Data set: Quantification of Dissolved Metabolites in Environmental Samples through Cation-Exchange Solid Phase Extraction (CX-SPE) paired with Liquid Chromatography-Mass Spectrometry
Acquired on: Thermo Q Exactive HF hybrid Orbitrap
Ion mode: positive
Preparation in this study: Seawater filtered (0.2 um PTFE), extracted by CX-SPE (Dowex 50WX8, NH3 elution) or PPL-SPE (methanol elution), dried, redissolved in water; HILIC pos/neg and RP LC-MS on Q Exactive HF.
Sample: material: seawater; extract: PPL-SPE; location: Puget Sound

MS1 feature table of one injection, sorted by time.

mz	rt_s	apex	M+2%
113.046	1281	1.6e4	-
166.064	1282	8.9e4	-
140.971	1283	2.0e4	-
124.044	1284	4.7e4	-
203.956	1284	1.9e4	-
151.035	1285	3.0e4	-
358.881	1285	2.5e4	-
174.001	1285	2.3e4	-
250.892	1286	3.4e4	-
179.990	1286	1.7e4	-
84.012	1286	1.6e4	-
102.022	1287	1.7e4	-
154.990	1287	1.7e4	-
161.050	1288	1.1e5	-
120.024	1288	8.2e4	-
292.908	1288	6.0e4	-
143.048	1288	4.1e4	-
296.926	1288	3.0e4	-
380.874	1288	2.2e4	-
328.875	1288	2.1e4	-
476.842	1288	1.8e4	-
398.872	1288	1.7e4	-
222.879	1288	1.6e4	-
226.936	1289	9.2e4	-
82.014	1289	8.0e4	-
310.877	1289	4.6e4	-
85.040	1289	3.3e4	-
296.918	1289	3.2e4	-
164.930	1289	1.9e4	-
82.538	1289	1.9e4	-
135.102	1289	1.5e4	-
418.893	1290	2.0e4	-
178.986	1290	1.6e4	-
142.097	1292	7.9e4	-
117.102	1292	6.3e4	-
